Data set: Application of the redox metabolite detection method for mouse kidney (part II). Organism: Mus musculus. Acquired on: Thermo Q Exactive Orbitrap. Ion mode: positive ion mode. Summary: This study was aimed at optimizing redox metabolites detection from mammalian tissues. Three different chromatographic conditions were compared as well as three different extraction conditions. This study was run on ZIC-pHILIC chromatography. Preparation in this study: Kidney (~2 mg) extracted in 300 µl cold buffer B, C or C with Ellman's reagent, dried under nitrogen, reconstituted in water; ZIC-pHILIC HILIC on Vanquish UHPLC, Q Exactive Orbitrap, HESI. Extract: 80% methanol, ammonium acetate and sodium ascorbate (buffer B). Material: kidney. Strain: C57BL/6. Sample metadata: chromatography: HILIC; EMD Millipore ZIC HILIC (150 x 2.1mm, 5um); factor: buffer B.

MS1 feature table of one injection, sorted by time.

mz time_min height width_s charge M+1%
303.003 11.39 8.5e4 15 - -
139.050 11.39 7.3e4 81 - -
236.113 11.39 7.2e4 85 - -
611.185 11.39 6.0e4 109 - -
244.071 11.39 5.8e4 17 - -
392.288 11.39 5.5e4 133 - -
421.322 11.39 5.4e4 124 - -
149.060 11.39 5.3e4 76 - -
684.203 11.39 5.2e4 87 - -
125.107 11.39 5.1e4 92 - -
172.097 11.39 5.0e4 39 - -
332.999 11.39 5.0e4 24 - -
287.038 11.43 4.4e5 22 - -
145.097 11.43 4.2e5 20 - -
507.124 11.43 3.2e5 13 - -
128.071 11.43 2.9e5 17 - -
233.124 11.43 2.5e5 13 - -
385.015 11.43 2.2e5 20 - -
321.051 11.43 1.7e5 22 - -
322.047 11.43 1.1e5 20 - -
529.106 11.43 9.5e4 15 - -
299.031 11.43 8.0e4 17 - -
332.109 11.43 7.7e4 11 - -
297.122 11.43 6.6e4 11 - -
281.021 11.43 6.6e4 13 - -
384.093 11.43 6.6e4 11 - -
250.188 11.43 5.6e4 94 - -
357.283 11.43 5.5e4 120 - -
303.012 11.43 5.0e4 15 - -
277.180 11.43 4.7e4 52 - -
351.067 11.43 4.6e4 13 - -
280.105 11.43 4.2e4 9 - -
263.087 11.46 1.6e5 13 - -
281.030 11.46 1.5e5 22 - -
104.113 11.46 1.4e5 22 - -
309.020 11.46 1.4e5 20 - -
343.033 11.46 1.4e5 20 - -
328.052 11.46 7.6e4 11 - -
406.997 11.46 7.2e4 17 - -
203.053 11.46 6.1e4 11 - -
158.118 11.46 5.7e4 153 - -
261.242 11.46 5.3e4 66 - -
144.065 11.46 5.0e4 20 - -
137.046 11.46 4.6e4 9 - -
104.111 11.50 4.0e5 22 - -
192.050 11.50 2.7e5 15 - -
292.114 11.50 2.1e5 13 - -
333.084 11.50 2.0e5 15 - -
306.070 11.50 1.1e5 22 - -
294.227 11.50 5.8e4 150 - -
268.190 11.50 5.3e4 124 - -
158.913 11.50 5.2e4 118 - -
115.964 11.50 5.0e4 13 - -
215.164 11.50 4.9e4 35 - -
360.362 11.50 4.8e4 50 - -
125.096 11.50 4.7e4 87 - -
265.180 11.50 4.6e4 87 - -
122.006 11.50 4.0e4 15 - -
89.107 11.53 9.9e4 50 - -
405.127 11.53 8.6e4 22 - -
266.115 11.53 6.5e4 33 - -
355.066 11.53 6.4e4 9 - -
101.060 11.53 5.2e4 33 - -
314.095 11.53 5.1e4 11 - -
464.374 11.53 5.0e4 9 - -
73.065 11.53 4.5e4 9 - -
223.064 11.53 4.4e4 13 - -
203.223 11.53 4.3e4 13 - -
261.037 11.57 2.9e5 33 - -
287.135 11.57 1.8e5 17 - -
355.019 11.57 1.5e5 13 - -
191.103 11.57 1.4e5 15 - -
202.922 11.57 8.2e4 22 - -
198.906 11.57 7.5e4 26 - -
122.071 11.57 6.5e4 37 - -
213.084 11.57 5.3e4 11 - -
416.373 11.57 5.0e4 85 - -
269.116 11.57 4.9e4 13 - -
136.931 11.57 4.8e4 20 - -
372.545 11.57 4.5e4 9 - -
153.127 11.57 4.2e4 20 - -
256.263 11.57 4.1e4 44 - -
218.984 11.57 4.1e4 17 - -
222.112 11.57 3.8e4 15 - -
211.169 11.57 3.7e4 9 - -
192.168 11.61 6.3e4 127 - -
176.924 11.61 5.0e4 26 - -
212.953 11.61 4.3e4 11 - -
355.259 11.61 3.9e4 9 - -
120.972 11.61 3.8e4 17 - -
290.146 11.64 1.6e5 20 - -
168.990 11.64 5.5e4 11 - -
464.145 11.64 4.3e4 48 - -
226.191 11.64 4.3e4 15 - -
186.944 11.64 4.2e4 15 - -
156.948 11.64 4.1e4 9 - -
109.101 11.64 3.8e4 24 - -
265.111 11.68 4.1e5 41 - -
132.102 11.68 1.4e5 33 - -
280.162 11.68 4.5e4 20 - -
185.154 11.68 4.1e4 17 - -
127.112 11.68 4.0e4 76 - -
212.165 11.68 3.7e4 11 - -
304.161 11.72 1.8e5 15 - -
243.143 11.72 9.6e4 17 - -
182.102 11.72 9.5e4 31 - -
590.089 11.72 9.0e4 17 - -
102.091 11.72 4.5e4 11 - -
178.123 11.72 4.4e4 87 - -
380.241 11.72 4.1e4 26 - -
254.175 11.72 3.8e4 20 - -
657.125 11.75 2.4e5 17 1 26
486.202 11.75 2.3e5 15 1 29
247.140 11.75 1.5e5 17 - -
276.155 11.75 1.0e5 13 - -
288.195 11.75 4.6e4 13 - -
242.642 11.79 3.6e5 17 - -
323.145 11.79 3.4e5 17 1 15
651.108 11.79 1.8e5 15 - -
827.923 11.79 1.2e5 35 2 88
484.277 11.79 9.5e4 17 - -
679.106 11.79 8.6e4 17 - -
691.062 11.79 7.5e4 17 - -
484.117 11.79 7.3e4 13 - -
403.233 11.79 5.9e4 107 - -
307.124 11.79 5.6e4 15 - -
221.149 11.79 5.5e4 13 - -
292.042 11.79 5.2e4 11 - -
673.090 11.79 5.0e4 11 - -
244.191 11.79 4.2e4 85 - -
335.135 11.79 4.0e4 11 - -
70.570 11.79 3.8e4 9 - -
308.091 11.83 4.8e5 15 1 11
316.161 11.83 4.7e5 13 1 11
669.079 11.83 3.9e5 17 1 27
621.319 11.83 2.8e5 31 - -
619.167 11.83 2.1e5 15 - -
711.127 11.83 2.1e5 13 - -
733.109 11.83 1.8e5 13 1 34
308.081 11.83 1.7e5 9 - -
755.091 11.83 1.4e5 13 1 26
689.211 11.83 1.3e5 15 1 35
337.171 11.83 1.1e5 13 - -
709.649 11.83 1.1e5 35 - -
263.087 11.83 1.0e5 15 - -
249.071 11.83 9.6e4 13 - -
262.050 11.83 8.3e4 11 - -
684.256 11.83 7.9e4 15 - -
326.056 11.83 7.4e4 13 - -
749.076 11.83 7.4e4 13 - -
734.570 11.83 6.7e4 17 - -
271.053 11.83 5.3e4 9 - -
198.896 11.83 5.3e4 20 - -
517.430 11.83 5.3e4 46 - -
188.176 11.83 5.2e4 48 - -
317.150 11.83 5.1e4 68 - -
713.123 11.83 5.0e4 11 - -
226.159 11.83 4.9e4 63 - -
813.684 11.83 4.8e4 9 - -
612.182 11.83 4.7e4 15 - -
827.756 11.83 4.3e4 9 - -
116.071 11.83 3.9e4 37 - -
710.222 11.86 2.2e5 33 - -
828.258 11.86 1.4e5 24 - -
363.023 11.86 7.8e4 20 - -
487.155 11.86 7.6e4 9 - -
189.123 11.86 6.2e4 33 - -
302.146 11.86 5.1e4 9 - -
464.374 11.86 5.1e4 105 - -
332.999 11.86 4.5e4 72 - -
334.124 11.86 4.3e4 17 - -
177.948 11.86 4.1e4 11 - -
280.105 11.86 3.7e4 22 - -
444.032 11.90 4.7e5 22 1 11
142.939 11.90 3.8e5 17 - -
710.079 11.90 3.0e5 35 - -
164.920 11.90 2.1e5 20 - -
621.570 11.90 1.5e5 44 - -
710.365 11.90 1.5e5 33 - -
262.888 11.90 1.1e5 13 - -
180.087 11.90 6.0e4 55 - -
385.004 11.90 5.3e4 41 - -
158.904 11.90 4.7e4 11 - -
226.191 11.90 4.1e4 28 - -
556.138 11.93 2.9e5 20 1 20
828.591 11.93 8.3e4 9 - -
262.897 11.93 5.4e4 24 - -
218.975 11.93 5.1e4 20 - -
204.913 11.93 5.0e4 22 - -
180.894 11.93 4.6e4 9 - -
202.997 11.93 4.5e4 15 - -
304.079 11.93 4.3e4 11 - -
709.935 11.97 3.8e5 39 - -
709.792 11.97 2.0e5 39 - -
466.014 11.97 1.2e5 20 - -
621.696 11.97 1.2e5 28 - -
578.121 11.97 9.8e4 17 - -
621.946 11.97 6.2e4 9 - -
340.268 11.97 4.7e4 24 - -
487.996 11.97 4.1e4 9 - -
280.162 11.97 4.0e4 11 - -
102.091 11.97 3.9e4 61 - -
828.090 12.01 1.3e5 35 - -
177.958 12.01 5.1e4 59 - -
612.058 12.01 4.4e4 9 - -
621.444 12.04 1.8e5 31 - -
621.194 12.04 1.5e5 39 - -
301.152 12.04 1.1e5 20 - -
621.820 12.04 5.8e4 11 - -
215.016 12.04 5.7e4 17 - -
179.991 12.04 4.7e4 85 - -
240.170 12.04 4.6e4 28 - -
212.164 12.04 4.2e4 17 - -
206.067 12.04 4.2e4 44 - -
239.128 12.04 4.0e4 59 - -
330.336 12.04 3.8e4 11 - -
322.992 12.08 1.3e5 24 - -
198.906 12.08 8.6e4 127 - -
362.985 12.08 8.1e4 20 - -
256.030 12.08 4.5e4 17 - -
253.180 12.08 4.2e4 52 - -
195.968 12.08 3.8e4 52 - -
341.003 12.12 1.2e5 20 - -
407.269 12.12 7.1e4 83 - -
380.241 12.12 4.1e4 37 - -
223.064 12.12 3.9e4 11 - -
220.925 12.15 1.1e5 92 - -
384.967 12.15 5.3e4 17 - -
262.907 12.15 4.5e4 37 - -
136.931 12.15 3.8e4 50 - -
606.085 12.19 1.1e5 15 - -
828.592 12.19 6.1e4 11 - -
206.152 12.19 5.9e4 24 - -
177.055 12.19 5.0e4 39 - -
628.066 12.19 4.5e4 11 - -
217.950 12.19 4.4e4 87 - -
180.102 12.19 4.1e4 57 - -
186.912 12.23 7.7e4 129 - -
175.119 12.23 4.1e4 26 - -
330.336 12.23 4.1e4 13 - -
486.063 12.23 4.0e4 11 - -
164.930 12.26 1.9e5 140 - -
464.082 12.26 1.1e5 15 - -
375.224 12.26 9.6e4 15 - -
176.924 12.26 6.8e4 100 - -
415.220 12.26 5.6e4 13 - -
203.223 12.26 5.4e4 85 - -
411.188 12.30 8.9e4 17 - -
166.107 12.30 4.9e4 144 - -
288.196 12.30 4.2e4 17 - -
198.001 12.30 4.1e4 46 - -
211.169 12.30 4.1e4 35 - -
226.904 12.30 3.9e4 35 - -
215.164 12.34 4.5e4 15 - -
278.269 12.34 4.0e4 72 - -
170.118 12.34 3.9e4 57 - -
174.001 12.34 3.7e4 35 - -
429.198 12.37 1.3e5 15 - -
406.146 12.37 8.7e4 13 - -
116.107 12.37 5.8e4 48 - -
154.086 12.37 4.7e4 41 - -
178.035 12.37 4.6e4 111 - -
332.005 12.37 4.2e4 63 - -
106.086 12.37 3.8e4 13 - -
742.202 12.41 2.5e5 13 1 35
627.201 12.41 2.3e5 15 - -
371.604 12.41 2.3e5 11 2 38
164.128 12.41 5.9e4 155 - -
238.180 12.41 5.6e4 74 - -
764.185 12.41 5.6e4 11 - -
177.091 12.41 5.5e4 79 - -
280.105 12.41 4.2e4 41 - -
101.060 12.41 4.1e4 52 - -
550.217 12.41 3.7e4 20 - -
649.183 12.44 4.9e4 13 - -
201.973 12.44 4.7e4 74 - -
247.166 12.44 4.6e4 28 - -
277.180 12.44 4.1e4 37 - -
628.205 12.48 5.4e4 15 - -
89.060 12.48 4.3e4 31 - -
137.060 12.48 4.2e4 109 - -
878.852 12.52 1.3e5 33 - -
95.060 12.52 4.6e4 31 - -
223.064 12.52 4.4e4 35 - -
189.123 12.52 3.9e4 35 - -
182.190 12.52 3.8e4 11 - -
828.258 12.55 4.8e4 9 - -
226.936 12.55 4.4e4 35 - -
732.461 12.63 4.5e5 26 - -
798.593 12.63 1.4e5 20 - -
185.154 12.63 4.0e4 28 - -
90.091 12.63 3.8e4 17 - -
732.378 12.66 4.5e5 31 - -
732.294 12.66 3.4e5 26 3 87
732.711 12.66 1.8e5 28 - -
676.041 12.66 9.1e4 20 - -
976.057 12.66 5.7e4 9 - -
209.128 12.66 3.9e4 15 - -
798.957 12.70 5.0e5 28 - -
732.128 12.70 1.1e5 20 - -
976.278 12.70 8.0e4 26 - -
879.151 12.70 4.9e4 11 - -
246.181 12.70 4.9e4 17 - -
257.967 12.70 4.3e4 46 - -
179.064 12.70 4.0e4 26 - -
89.060 12.70 4.0e4 11 - -
223.096 12.70 4.0e4 44 - -
254.175 12.70 3.8e4 24 - -
239.128 12.70 3.8e4 11 - -
156.138 12.70 3.7e4 39 - -
798.775 12.74 4.0e5 26 - -
799.139 12.74 3.8e5 22 - -
799.048 12.74 3.8e5 35 - -
163.108 12.74 2.2e5 22 - -
799.321 12.74 2.1e5 20 - -
878.752 12.74 1.8e5 26 - -
422.036 12.74 1.5e5 15 - -
878.551 12.74 1.3e5 26 - -
891.358 12.74 1.2e5 11 - -
646.989 12.74 1.2e5 15 - -
878.451 12.74 1.1e5 20 - -
618.989 12.74 1.0e5 15 - -
891.658 12.74 9.8e4 11 - -
976.390 12.74 9.1e4 17 - -
640.971 12.74 8.5e4 15 - -
676.427 12.74 7.2e4 9 - -
662.954 12.74 6.2e4 13 - -
203.183 12.74 6.1e4 116 - -
990.507 12.74 4.3e4 9 - -
732.545 12.77 3.8e5 31 - -
625.007 12.77 3.7e5 15 1 18
810.508 12.77 3.6e5 22 - -
810.690 12.77 2.7e5 37 - -
798.684 12.77 2.6e5 24 - -
799.230 12.77 2.1e5 37 - -
581.042 12.77 1.5e5 15 - -
732.795 12.77 1.5e5 26 - -
878.652 12.77 1.3e5 31 - -
799.413 12.77 1.2e5 20 - -
743.385 12.77 1.2e5 17 - -
197.154 12.77 4.9e4 59 - -
198.112 12.77 4.4e4 44 - -
266.966 12.77 3.8e4 13 - -
810.780 12.81 3.5e5 17 - -
810.417 12.81 2.9e5 26 - -
810.326 12.81 2.4e5 20 - -
810.871 12.81 1.8e5 31 - -
810.963 12.81 1.5e5 26 - -
878.952 12.81 1.3e5 26 - -
811.054 12.81 1.2e5 9 - -
891.458 12.81 9.2e4 13 - -
145.097 12.81 4.6e4 33 - -
810.598 12.84 3.6e5 26 - -
743.049 12.84 2.7e5 20 - -
115.087 12.84 2.4e5 22 - -
891.558 12.84 1.1e5 13 - -
676.119 12.84 1.1e5 17 - -
732.879 12.84 1.1e5 22 - -
976.168 12.84 8.3e4 15 - -
70.065 12.84 4.2e4 20 - -
215.164 12.84 3.9e4 28 - -
742.881 12.88 2.1e5 17 - -
742.965 12.88 1.8e5 24 3 127
676.348 12.88 8.3e4 13 - -
891.757 12.88 5.8e4 15 - -
177.091 12.88 5.1e4 37 - -
191.139 12.95 5.5e5 22 1 10
743.133 12.95 2.4e5 33 - -
743.216 12.95 2.3e5 26 - -
244.932 12.95 6.4e4 72 - -
177.958 12.95 4.6e4 22 - -
177.123 12.99 5.5e4 22 - -
710.078 12.99 5.1e4 13 - -
212.164 13.03 3.8e4 35 - -
308.886 13.03 3.7e4 55 - -
347.229 13.06 2.6e5 22 1 17
732.293 13.06 1.4e5 9 - -
686.201 13.06 8.0e4 7 - -
810.235 13.06 6.8e4 11 - -
357.225 13.06 5.9e4 22 - -
741.137 13.06 5.3e4 9 - -
180.102 13.06 4.7e4 17 - -
140.959 13.10 5.5e4 79 - -
878.952 13.10 5.0e4 9 - -
330.336 13.10 4.3e4 26 - -
203.007 13.10 4.1e4 31 - -
344.892 13.10 4.1e4 50 - -
275.207 13.10 4.1e4 22 - -
229.235 13.10 4.0e4 13 - -
139.075 13.10 3.7e4 28 - -
289.150 13.14 7.0e4 28 - -
198.001 13.14 5.5e4 41 - -
392.288 13.14 5.0e4 46 - -
517.429 13.14 4.6e4 33 - -
400.887 13.14 4.5e4 26 - -
232.170 13.14 4.3e4 44 - -
274.910 13.14 4.3e4 41 - -
416.373 13.14 4.0e4 15 - -
369.249 13.17 1.6e5 26 1 22
180.159 13.17 5.1e4 120 - -
